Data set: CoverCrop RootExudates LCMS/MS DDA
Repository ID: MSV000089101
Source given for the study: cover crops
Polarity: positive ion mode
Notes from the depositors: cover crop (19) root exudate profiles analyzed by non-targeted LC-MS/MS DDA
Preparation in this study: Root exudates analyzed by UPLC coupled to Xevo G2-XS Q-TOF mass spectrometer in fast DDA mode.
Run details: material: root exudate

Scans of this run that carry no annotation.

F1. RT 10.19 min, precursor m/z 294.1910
Ion m/z,int
294.194,100
236.141,52
249.125,36
210.092,35
179.149,32
107.091,28
206.105,28
198.090,27
150.133,26
95.087,25
277.178,25
187.120,23
191.042,21
81.031,20
137.024,20
222.131,20
253.193,20
61.029,19
253.064,19
93.065,18
131.085,18
189.070,18
223.121,18
240.084,18
266.102,18
95.037,17
105.070,17
149.019,17

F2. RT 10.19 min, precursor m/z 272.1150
Ion m/z,int
230.141,100
258.140,59
111.047,53
230.131,44
229.108,37
117.070,36
138.053,34
203.092,29
155.015,28
176.110,28
216.122,27
135.122,25
202.073,25
230.061,25
231.133,25
119.088,24
156.090,24
205.099,24
217.106,24
232.166,22
81.072,21
225.858,21
239.084,21
109.101,20
143.071,20
217.095,20

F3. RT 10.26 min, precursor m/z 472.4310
Ion m/z,int
183.177,100
349.170,43
350.179,31
183.168,31
290.296,20
414.097,13
109.101,11
184.179,11
371.166,11
347.147,7
390.211,7
343.202,7
350.140,6
106.961,5
243.103,5
343.219,5
274.125,5
283.022,5
325.216,5
372.154,5
381.381,5
210.972,5
315.112,5
351.157,5
384.145,5
391.170,5
432.133,5
354.985,5

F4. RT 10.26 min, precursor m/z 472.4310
Ion m/z,int
183.175,100
349.171,74
350.171,25
184.177,11
371.166,10
133.092,9
390.825,9
390.217,8
290.299,7
363.263,7
472.426,7
185.150,6
402.246,6
137.133,6
359.189,6
380.375,5
390.199,5
169.025,5
432.246,5
109.105,5
290.280,5
427.298,5
344.722,5
350.157,5
367.176,5
380.404,5
175.027,5
331.153,5

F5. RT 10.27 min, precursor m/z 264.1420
Ion m/z,int
249.157,100
209.147,77
222.128,50
194.109,44
221.118,42
181.110,38
105.071,35
250.080,31
169.111,31
251.186,30
149.024,25
155.088,23
222.111,22
221.132,22
249.071,22
79.040,20
165.085,20
219.119,20
223.202,20
247.107,20
140.011,19
183.035,19
220.125,19
234.127,19
91.057,19
95.088,19
203.096,19
135.119,18

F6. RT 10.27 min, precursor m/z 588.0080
Ion m/z,int
371.156,100
337.172,99
518.342,93
371.171,82
504.316,82
388.279,75
373.145,72
570.270,72
113.106,69
234.137,69
271.156,69
374.302,69
507.075,69
542.275,69
570.298,69
256.053,65
562.353,65
327.012,62
471.000,62

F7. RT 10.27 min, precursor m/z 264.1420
Ion m/z,int
222.118,100
207.106,80
221.120,77
222.048,70
235.136,70
222.136,60
249.167,48
166.011,40
235.148,40
220.123,39
165.113,34
117.070,32
128.957,32
223.985,32
190.119,31
124.996,30
180.037,30
249.123,30
177.131,29
182.035,29
121.103,27
182.052,27
193.090,27
93.069,26
106.967,26
124.020,26
135.114,26
145.060,26

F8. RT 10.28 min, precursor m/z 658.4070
Ion m/z,int
495.847,100
643.979,98
292.765,93
613.107,80
617.280,62
601.261,60
460.232,53
239.030,51
247.225,44
335.230,44
401.155,44
124.995,42
299.085,40
426.156,40
490.079,40
490.281,40
533.979,40
616.391,40
640.414,40

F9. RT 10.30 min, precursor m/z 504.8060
Ion m/z,int
383.115,100
341.071,29
424.144,26
504.813,19
382.129,10
423.136,10
381.104,9
218.063,9
391.272,8
424.127,7
282.960,7
381.122,6
297.014,6
223.096,6
226.962,6
486.402,6
200.113,5
328.230,5
380.130,5
409.179,5
424.163,5
430.779,5
208.050,5
302.151,5
439.148,5
204.046,5
240.078,5
275.200,5

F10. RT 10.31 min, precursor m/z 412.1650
Ion m/z,int
371.163,100
372.172,33
259.169,5
209.108,3
179.072,3
254.185,3
395.226,3

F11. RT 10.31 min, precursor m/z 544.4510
Ion m/z,int
526.465,100
527.463,51
518.314,11
517.302,10
383.168,9
445.190,9
343.105,8
451.221,8
371.150,7
87.043,7
526.426,6
109.098,6
399.808,6
487.238,6
222.010,6
245.977,6
457.191,6
477.308,6
487.221,6
505.260,6
253.135,5
376.742,5
121.104,5
313.224,5
441.138,5
444.264,5
458.124,5

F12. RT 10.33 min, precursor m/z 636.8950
Ion m/z,int
636.904,100
391.127,15
323.207,10
427.012,7
359.176,7
497.394,6
494.325,6
313.200,6
425.065,5
311.018,5
461.744,5
468.787,5
525.258,5
336.144,5
338.100,5
349.141,5
387.355,5
609.297,5
139.990,5
397.182,5
579.236,5
372.259,4
384.255,4
440.706,4
467.083,4
591.139,4

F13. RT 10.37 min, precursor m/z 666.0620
Ion m/z,int
581.922,100
324.238,90
588.506,86
260.178,83
367.208,83
457.239,83
177.119,79
389.260,79
573.131,79
294.216,76
268.184,69
329.213,69
584.994,69
530.391,66
626.304,66
626.377,62

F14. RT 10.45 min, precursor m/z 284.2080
Ion m/z,int
81.071,100
241.097,65
184.081,62
199.136,59
136.117,53
185.126,46
266.199,43
243.257,42
123.039,38
254.187,38
255.115,38
266.189,38
181.996,36
240.089,35
267.194,35
96.089,34
226.085,34
145.105,32
242.212,31
55.057,29
161.011,29
197.063,29
204.147,29
241.083,29
95.085,28
110.104,28
129.063,28
137.962,28

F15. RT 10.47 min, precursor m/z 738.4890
Ion m/z,int
510.123,100
725.386,89
649.358,84
542.324,74
551.900,66
597.614,66
362.311,63
426.212,61
358.203,55
548.342,55
177.107,53
646.163,53
650.394,53
697.952,53
551.401,47
574.716,47

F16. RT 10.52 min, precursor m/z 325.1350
Ion m/z,int
308.161,100
279.121,29
309.157,16
251.087,14
225.077,13
293.133,12
211.058,11
237.073,11
265.122,11
239.092,9
285.106,9
265.105,8
266.111,6
279.096,6
225.064,6
195.005,5
251.095,5
294.142,5
252.104,5
226.084,4
310.158,4
155.014,4
293.144,4
238.088,3
215.902,3
154.062,3
233.138,3
240.105,3

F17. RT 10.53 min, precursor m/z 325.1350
Ion m/z,int
308.162,100
309.169,23
279.122,22
265.105,20
293.137,16
239.089,11
226.076,10
224.073,9
309.152,8
316.150,8
237.081,7
180.870,7
252.099,6
211.060,6
279.133,6
181.979,6
270.112,5
280.124,5
266.105,5
237.070,4
210.060,4
251.092,4
268.091,4
147.045,4
242.081,4
265.120,4
294.137,3
114.048,3

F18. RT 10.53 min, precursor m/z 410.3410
Ion m/z,int
369.184,100
369.254,100
327.090,94
410.338,94
369.217,89
288.158,72
370.230,65
225.105,63
155.021,61
182.065,61
285.198,59
301.070,59
226.077,56
229.121,54
392.359,52
281.207,48
293.185,48
322.992,48
274.013,46
187.008,44
173.018,43
193.163,41
246.139,41
113.108,37
119.013,37
197.028,37
311.180,37
370.257,37

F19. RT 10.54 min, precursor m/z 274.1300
Ion m/z,int
259.138,100
245.133,42
219.121,33
233.130,32
230.247,26
201.163,21
207.126,18
106.089,17
182.099,16
245.032,15
219.111,15
260.165,14
246.139,13
70.062,12
105.071,12
218.109,12
102.097,11
103.055,11
145.004,11
139.989,11
144.815,11
179.166,11
232.126,11
274.129,11

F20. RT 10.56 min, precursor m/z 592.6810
Ion m/z,int
355.023,100
216.141,61
243.949,54
284.141,54
572.995,54
476.157,49
55.059,44
336.268,43
518.283,39
279.911,38
355.193,34
553.254,34
546.906,33
396.347,31
503.147,31
510.748,31
511.266,31
273.177,30
320.160,30
332.305,30
488.097,30

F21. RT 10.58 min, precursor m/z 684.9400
Ion m/z,int
283.130,100
434.360,88
668.557,77
215.144,69
139.914,60
169.204,58
603.318,58
651.349,56
136.084,54
257.251,54
530.719,54
89.062,52
507.769,52
657.453,52
341.217,50
115.111,48
604.697,48
323.148,44
398.838,44
401.280,44
617.432,44
355.093,42
512.261,42
520.890,42
565.532,42
627.309,42
179.119,40
375.885,40

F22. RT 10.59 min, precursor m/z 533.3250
Ion m/z,int
471.358,100
515.336,100
189.096,78
472.348,73
499.352,54
492.299,52
450.362,51
406.228,49
525.008,41
293.161,40
321.228,37
321.845,33
328.911,33
195.195,32
223.133,32
344.218,32
364.180,32
453.012,32
489.324,32
177.085,30
204.110,30
471.339,30
305.099,29
323.092,29
432.192,29
462.303,29
515.412,29

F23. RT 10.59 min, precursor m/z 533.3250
Ion m/z,int
475.327,100
515.324,91
472.334,59
471.349,50
258.196,49
204.964,46
494.223,41
230.110,39
254.188,39
533.317,35
449.283,34
370.928,32
80.949,31
324.977,31
431.713,30
492.285,30
323.106,28
405.689,28
444.267,26
479.763,26
333.195,25
336.213,25
345.190,25
431.254,25
243.119,24
492.956,24
366.205,22
492.310,22

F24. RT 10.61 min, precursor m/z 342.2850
Ion m/z,int
212.039,100
254.020,95
275.210,92
149.137,76
302.074,70
301.070,67
257.126,62
296.164,62
299.134,61
175.114,50
327.208,50
301.252,47
117.969,44
173.130,44
110.107,42
298.182,42
184.976,39
226.134,38
160.082,36
240.096,36
267.200,36
168.134,32
218.989,32
314.199,32
325.186,32
90.092,30
143.000,30
211.130,30

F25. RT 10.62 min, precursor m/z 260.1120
Ion m/z,int
245.123,100
256.122,40
136.930,22
159.119,22
186.131,21
201.046,20
204.083,20
194.073,19
174.063,18
231.098,18
244.077,17
123.091,17
160.970,17
205.106,17
244.109,17
119.082,15
145.101,15
231.107,15

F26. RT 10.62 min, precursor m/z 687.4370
Ion m/z,int
687.440,100
574.990,11
318.175,8
89.066,8
543.060,7
241.161,7
566.211,7
133.094,7
401.219,7
557.270,7
315.138,6
133.959,6
288.158,5
643.111,5
467.784,5
541.917,5
345.254,5
389.189,5
449.763,5
556.997,5
253.141,5
305.246,5
309.176,5
212.211,4
385.274,4
505.419,4
559.328,4
605.287,4

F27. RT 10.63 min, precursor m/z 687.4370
Ion m/z,int
687.446,100
281.213,34
117.092,33
619.216,30
369.918,29
531.581,28
133.087,26
653.433,26
153.117,25
289.095,25
485.310,25
169.195,24
503.299,24
576.338,24
509.752,23
622.717,23
309.190,21
332.252,21
430.070,21
472.787,21
610.190,21
643.376,21

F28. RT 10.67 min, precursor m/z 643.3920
Ion m/z,int
459.289,100
567.325,47
576.290,45
544.880,42
343.957,41
484.023,38
345.249,34
605.474,34
565.248,31
89.062,30
249.169,30
628.866,30
192.075,29
539.769,27
565.541,27
145.105,26
177.116,25
331.122,25
575.295,25

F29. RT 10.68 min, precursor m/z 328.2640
Ion m/z,int
328.261,100
268.313,31
283.249,29
232.130,21
228.174,20
269.148,17
217.887,15
172.997,14
268.237,14
223.066,13
254.109,13
262.158,13
242.217,13
243.217,13
283.129,12
287.109,12
296.155,12
310.258,12
225.084,12
292.202,12
227.141,11
241.094,11
159.020,11
310.246,11
174.128,10
223.148,10
147.084,10
163.061,10

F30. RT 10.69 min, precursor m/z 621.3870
Ion m/z,int
424.009,100
519.295,89
124.093,70
345.144,53
330.915,48
378.419,48
394.717,45
315.837,37
372.871,36
281.113,34
361.859,34
227.948,33
407.307,33
480.039,31
537.396,31
539.941,31
126.978,28
443.350,28

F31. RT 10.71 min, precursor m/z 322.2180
Ion m/z,int
322.217,100
137.137,38
107.095,36
81.074,31
95.085,24
281.268,24
207.128,22
94.077,21
111.115,21
160.867,21
279.031,21
304.144,21
214.154,20
224.148,20
305.121,20
202.081,18
205.107,18
305.191,18
124.967,17
134.101,17
137.041,17
149.130,17
167.033,17
183.102,17
189.164,17
221.082,17
221.151,17
247.130,17

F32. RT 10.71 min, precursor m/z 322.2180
Ion m/z,int
322.219,100
81.077,49
197.127,44
137.134,41
220.134,41
307.151,41
215.781,27
189.169,23
81.070,23
250.160,23
174.096,22
249.168,22
235.131,20
293.176,20
295.234,20
205.135,19
235.149,19
239.147,19
263.127,19
83.046,18
93.067,18
195.067,18
206.092,18
237.111,18
273.261,18
276.090,18
277.257,18
204.043,17

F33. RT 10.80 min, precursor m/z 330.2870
Ion m/z,int
149.023,100
149.033,43
201.135,30
150.034,26
207.925,21
289.291,16
190.128,16
228.179,15
290.815,15
217.189,14
313.171,14
312.244,12
148.116,12
289.273,11
242.089,10
252.292,9
289.157,9
117.072,9
150.026,9
207.110,9
286.231,9
174.132,8
215.147,8
312.325,8
133.087,8
230.199,8
241.081,8
245.220,8

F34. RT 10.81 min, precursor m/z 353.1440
Ion m/z,int
189.017,100
189.026,73
271.102,45
97.101,31
266.098,30
237.148,30
280.233,30
307.202,30
267.143,29
109.101,24
312.958,24
93.033,22
271.090,21
183.031,20
82.078,20
180.078,19
94.077,18
136.056,17
218.118,16
312.224,16
183.160,15
221.121,15
324.215,15
187.000,15
313.243,15
147.115,14
320.976,14
325.243,14

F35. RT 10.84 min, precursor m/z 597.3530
Ion m/z,int
597.350,100
393.066,35
124.085,25
452.263,24
150.100,20
373.199,20
187.111,19
497.205,19
371.153,18
587.697,15
144.929,14
301.079,14
382.242,14
363.065,13
381.203,13
261.037,13
319.228,13
325.192,13

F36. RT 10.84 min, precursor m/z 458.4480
Ion m/z,int
366.411,100
212.241,22
367.409,16
91.057,11
213.246,10
212.229,9
290.293,7
91.050,5
417.257,5
179.184,4
334.203,4
191.132,4
213.083,3

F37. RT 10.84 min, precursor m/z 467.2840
Ion m/z,int
385.178,100
386.190,10
331.212,6
386.172,6
423.302,5
284.085,4
427.291,4
249.001,3
343.118,3
69.036,3

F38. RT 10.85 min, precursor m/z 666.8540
Ion m/z,int
666.862,100
463.025,9
485.288,9
515.141,7
636.306,7
278.170,7
492.828,6
175.040,6
479.258,6
465.158,5
624.388,5
356.002,4
290.104,4
489.579,4
331.080,4
364.086,4
626.972,3

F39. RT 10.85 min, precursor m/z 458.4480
Ion m/z,int
366.410,100
212.237,38
367.413,20
91.055,7
212.251,7
91.049,4

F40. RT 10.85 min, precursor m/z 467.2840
Ion m/z,int
385.178,100
386.189,18
275.125,8
385.857,6
426.051,5
221.166,5
298.740,4
427.219,4
260.108,3
300.255,3
321.218,3

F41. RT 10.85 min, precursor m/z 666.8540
Ion m/z,int
475.706,100
627.036,97
390.228,90
299.040,87
325.277,81
338.272,77
479.331,77
350.118,74
461.723,71
609.225,71
313.176,65
569.237,65
635.351,65
648.500,65
416.933,61
109.060,58
355.126,58
389.177,58
476.347,58
595.531,58
621.346,58

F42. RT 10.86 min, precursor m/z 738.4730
Ion m/z,int
719.780,100
670.147,98
707.392,93
245.113,68
321.147,47
412.189,47
622.337,47
634.231,44
697.057,44
463.124,42
656.858,42
699.042,39
235.170,35
652.971,35
411.125,33
468.377,33
242.168,32
653.379,32
656.978,32

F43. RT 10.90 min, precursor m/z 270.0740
Ion m/z,int
93.069,100
130.076,85
147.092,81
171.102,71
152.065,67
193.092,60
254.187,58
137.068,46
199.110,46
229.194,46
183.122,44
189.126,44
192.075,44
253.154,40
199.147,38
228.189,38
228.228,38
71.049,37
124.086,37
155.088,37
109.101,35
253.192,35
256.155,35

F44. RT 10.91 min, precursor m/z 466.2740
Ion m/z,int
385.190,100
385.171,73
377.348,12
377.234,11
149.134,11
413.327,8
129.098,8
399.199,7
286.099,6
382.106,6
386.183,6
412.369,6
416.758,6
426.276,6
105.068,6
201.036,6
243.172,6
325.274,6
374.260,6
385.848,5
426.297,5
89.063,5
338.226,5
339.193,5

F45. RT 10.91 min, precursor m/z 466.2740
Ion m/z,int
385.181,100
386.203,8
429.425,7
425.245,6
439.249,5
134.096,5
421.989,5
187.123,5
235.049,5
449.314,4
338.027,4
297.179,4
324.999,4
340.182,4
134.106,4
145.997,4
157.095,4
344.838,4
382.124,4
322.227,3
448.178,3
425.222,3
425.278,3

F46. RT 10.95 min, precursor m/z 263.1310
Ion m/z,int
207.033,100
207.049,22
191.008,21
248.143,14
190.995,8
220.119,7
230.110,6
204.111,6
235.133,5
263.134,5
163.007,5
81.067,4
157.102,4
194.098,4
207.087,4
234.050,4
193.200,4
228.016,4
77.037,3
171.107,3
179.082,3
207.102,3
208.106,3
221.099,3
234.132,3
245.123,3

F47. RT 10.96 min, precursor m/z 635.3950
Ion m/z,int
554.964,100
353.841,74
411.973,72
553.473,72
559.578,54
117.089,44
519.113,44
550.386,44
612.729,42
270.129,40
447.815,40
325.179,38
599.146,38
291.156,36
358.241,36
553.213,36

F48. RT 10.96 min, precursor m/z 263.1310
Ion m/z,int
207.035,100
225.046,10
248.141,8
116.991,5
208.841,5
223.070,5
243.126,5
93.071,4
158.052,4
189.161,4
235.136,4
236.041,4
163.007,4
222.122,4
233.113,4
248.063,4
206.104,3
213.966,3
247.121,3
190.087,3
207.121,3
223.056,3

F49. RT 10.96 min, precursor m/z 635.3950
Ion m/z,int
358.251,100
290.046,91
590.407,77
357.990,74
494.723,74
594.357,74
418.332,71
451.842,68
278.818,62
608.374,62
301.255,59
357.232,59
433.301,59
544.025,59
599.220,59
623.544,59
555.053,53

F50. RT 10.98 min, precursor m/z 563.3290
Ion m/z,int
205.020,100
247.988,75
441.812,40
503.327,40
309.179,39
221.135,37
454.955,35
545.395,35
477.200,33
423.187,32
206.892,29
537.772,29
503.380,28
135.115,27
417.237,27
421.295,27
545.847,27
91.057,25
107.090,25
442.036,25
115.114,24
388.841,24
432.927,24
506.981,24
522.026,24

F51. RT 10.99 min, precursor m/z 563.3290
Ion m/z,int
563.324,100
441.809,56
306.224,54
203.075,35
342.276,25
410.852,25
482.417,24
250.186,23
252.209,23
321.216,23
419.424,23
201.120,22
383.829,22
514.234,22
105.070,19
177.963,19
327.262,19
357.214,19
390.125,19
545.556,19
